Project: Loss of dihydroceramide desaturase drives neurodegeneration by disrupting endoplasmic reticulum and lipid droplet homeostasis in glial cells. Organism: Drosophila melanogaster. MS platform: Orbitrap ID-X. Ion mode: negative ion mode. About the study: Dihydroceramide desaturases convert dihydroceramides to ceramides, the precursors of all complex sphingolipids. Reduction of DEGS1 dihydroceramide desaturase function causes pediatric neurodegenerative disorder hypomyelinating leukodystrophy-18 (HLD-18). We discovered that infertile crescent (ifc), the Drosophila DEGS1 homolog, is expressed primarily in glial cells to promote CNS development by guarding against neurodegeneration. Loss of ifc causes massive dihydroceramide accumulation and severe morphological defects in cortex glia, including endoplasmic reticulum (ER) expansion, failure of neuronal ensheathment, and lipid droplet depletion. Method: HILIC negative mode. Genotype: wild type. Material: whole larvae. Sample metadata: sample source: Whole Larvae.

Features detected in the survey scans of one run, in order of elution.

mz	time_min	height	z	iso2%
121.041	4.46	3.6e4	-	-
89.025	4.47	1.7e5	-	-
165.040	4.48	8.9e4	-	-
129.019	4.48	4.6e4	-	-
191.020	4.49	3.8e4	-	-
103.040	4.49	3.6e4	-	-
146.082	4.49	2.1e4	-	-
182.022	4.49	1.2e4	-	-
123.902	4.49	3.5e4	-	-
98.025	4.49	3.0e4	-	-
132.929	4.49	1.8e4	-	-
166.054	4.50	7.8e4	-	-
97.041	4.50	5.6e4	-	-
421.076	4.50	1.4e4	-	-
117.075	4.52	5.5e4	-	-
90.010	4.52	5.1e4	-	-
95.980	4.52	3.9e4	-	-
175.020	4.52	2.2e4	-	-
343.053	4.52	1.9e4	1	-
128.035	4.53	1.4e5	-	-
174.017	4.53	4.4e4	1	-
88.041	4.54	8.8e4	-	-
166.054	4.54	7.7e4	-	-
130.931	4.54	3.6e4	-	-
175.028	4.54	1.3e4	-	-
116.928	4.54	4.7e4	-	-
93.001	4.54	2.4e4	-	-
132.868	4.54	1.2e4	-	-
103.040	4.55	3.3e4	-	-
115.004	4.56	7.9e4	-	-
114.056	4.56	6.8e4	-	-
221.093	4.56	1.5e4	-	-
114.936	4.57	5.3e4	-	-
123.902	4.57	5.1e4	-	-
132.929	4.57	1.5e4	-	-
87.009	4.58	9.5e4	-	-
90.010	4.58	4.1e4	-	-
116.934	4.58	2.6e4	-	-
359.042	4.59	3.6e4	1	-
351.056	4.59	1.8e4	-	-
117.075	4.59	1.3e5	1	-
175.021	4.59	2.6e4	-	-
71.014	4.59	2.2e4	-	-
183.016	4.59	1.5e4	-	-
141.021	4.60	5.0e4	-	-
90.010	4.60	3.7e4	-	-
125.900	4.60	2.1e4	-	-
120.012	4.60	1.8e4	-	-
87.009	4.62	7.9e4	-	-
116.074	4.63	1.9e4	-	-
359.043	4.64	1.8e4	-	-
175.030	4.64	1.5e4	-	-
178.051	4.65	9.5e4	-	-
101.025	4.65	5.5e4	-	-
92.025	4.65	3.3e4	-	-
363.074	4.65	7.3e4	1	2
97.041	4.65	5.3e4	-	-
112.052	4.65	4.9e4	-	-
90.010	4.65	3.7e4	-	-
362.078	4.66	1.9e4	-	-
114.936	4.68	4.1e4	-	-
179.056	4.69	4.9e4	-	-
130.041	4.69	1.5e4	-	-
112.052	4.70	4.7e4	-	-
114.020	4.70	1.3e4	-	-
211.084	4.70	3.3e4	1	-
294.029	4.70	2.3e4	1	-
85.030	4.72	2.1e4	-	-
119.025	4.73	4.7e4	-	-
119.035	4.73	3.5e4	-	-
391.572	4.73	2.8e4	2	-
179.056	4.74	7.2e4	-	-
116.928	4.74	4.9e4	-	-
143.035	4.74	1.6e5	-	-
366.109	4.74	1.2e5	-	-
147.030	4.74	9.9e4	-	-
784.153	4.74	5.8e4	1	10
85.030	4.74	2.5e4	-	-
153.017	4.74	1.7e4	-	-
142.051	4.74	1.7e4	-	-
173.489	4.74	1.5e4	-	-
112.040	4.74	1.2e4	-	-
131.035	4.75	6.6e4	1	-
115.053	4.75	3.5e4	-	-
110.985	4.75	3.4e4	-	-
125.024	4.77	2.6e4	-	-
173.489	4.77	1.4e4	-	-
101.024	4.78	1.8e5	-	-
71.014	4.78	1.3e5	1	-
283.030	4.78	1.6e4	-	-
129.019	4.78	8.3e4	-	-
161.045	4.78	5.3e4	-	-
98.025	4.78	2.7e4	-	-
143.035	4.80	1.3e5	1	-
91.030	4.80	5.8e4	-	-
97.041	4.80	4.2e4	-	-
92.025	4.81	3.6e4	-	-
128.035	4.82	1.5e5	-	-
157.037	4.82	1.1e5	1	-
116.025	4.82	4.2e4	-	-
103.040	4.82	3.2e4	-	-
134.895	4.82	3.1e4	-	-
267.074	4.82	2.5e4	-	-
130.041	4.82	1.8e4	-	-
179.056	4.82	8.8e4	-	-
95.980	4.82	2.8e4	-	-
112.986	4.82	2.2e4	-	-
166.054	4.83	5.7e4	-	-
291.049	4.83	4.8e4	-	-
119.025	4.83	4.5e4	-	-
242.052	4.83	2.8e4	-	-
202.083	4.83	2.3e4	1	-
383.100	4.84	1.5e5	1	2
99.020	4.84	6.5e4	-	-
382.104	4.84	2.8e4	-	-
141.021	4.85	4.9e4	-	-
114.054	4.85	2.4e4	-	-
97.041	4.86	6.1e4	-	-
76.970	4.86	5.5e4	-	-
78.959	4.87	1.3e5	-	-
90.010	4.87	4.3e4	-	-
191.020	4.88	4.8e4	1	-
123.902	4.88	4.4e4	-	-
281.088	4.89	2.4e4	-	-
130.041	4.89	1.8e4	-	-
88.040	4.90	9.4e4	-	-
83.025	4.90	6.3e4	-	-
98.025	4.90	3.2e4	-	-
168.078	4.91	3.1e4	-	-
141.030	4.91	1.5e4	-	-
359.157	4.91	1.3e4	-	-
394.076	4.91	1.1e4	-	-
166.054	4.92	7.0e4	-	-
119.025	4.92	4.4e4	-	-
159.031	4.92	2.0e4	-	-
231.099	4.92	1.6e4	-	-
259.094	4.92	1.2e4	-	-
91.022	4.93	1.0e5	-	-
175.025	4.95	1.6e5	-	-
99.020	4.95	6.7e4	-	-
93.035	4.96	2.7e4	-	-
130.041	4.96	1.7e4	-	-
94.013	4.96	1.4e4	-	-
128.035	4.99	1.7e5	-	-
135.945	4.99	7.9e4	-	-
76.970	4.99	7.0e4	-	-
141.021	4.99	5.4e4	-	-
74.025	4.99	4.1e4	-	-
168.078	4.99	2.2e4	-	-
354.031	5.00	1.2e4	-	-
154.947	5.00	1.2e4	-	-
202.049	5.01	1.6e5	-	-
91.022	5.01	1.2e5	-	-
88.040	5.01	1.1e5	-	-
97.041	5.01	6.5e4	-	-
245.078	5.01	5.5e4	-	-
103.040	5.01	4.4e4	-	-
114.936	5.01	3.9e4	-	-
134.047	5.01	2.9e4	-	-
157.052	5.01	2.6e4	-	-
169.098	5.01	1.5e4	-	-
279.233	5.01	1.2e4	-	-
383.122	5.01	1.5e5	1	-
180.060	5.01	1.4e5	-	-
116.072	5.01	1.3e5	-	-
91.030	5.01	7.4e4	-	-
360.130	5.01	4.8e4	-	-
463.159	5.01	4.6e4	1	-
256.237	5.01	2.3e4	-	-
130.051	5.01	1.3e4	-	-
292.059	5.01	1.1e4	-	-
119.025	5.02	5.1e4	-	-
92.025	5.02	3.9e4	-	-
214.072	5.02	1.7e4	-	-
178.051	5.03	1.5e5	1	-
91.022	5.03	1.2e5	-	-
76.970	5.03	8.8e4	-	-
99.020	5.03	6.9e4	-	-
141.021	5.03	5.1e4	-	-
391.155	5.03	4.9e4	-	-
96.977	5.03	3.0e4	-	-
125.899	5.03	1.6e4	-	-
132.057	5.03	1.2e4	-	-
116.072	5.04	1.1e5	-	-
135.045	5.04	4.2e4	-	-
202.057	5.04	3.0e4	-	-
202.085	5.04	4.3e4	-	-
114.057	5.04	2.7e4	-	-
172.063	5.04	2.2e4	-	-
116.934	5.04	2.1e4	-	-
96.009	5.04	1.4e4	-	-
150.056	5.04	1.4e4	-	-
163.035	5.04	1.4e4	-	-
107.050	5.05	9.0e4	-	-
202.072	5.05	4.3e4	-	-
95.980	5.05	4.1e4	-	-
74.991	5.05	1.6e4	-	-
276.054	5.05	1.4e4	-	-
188.035	5.05	1.3e4	-	-
180.423	5.05	1.2e4	-	-
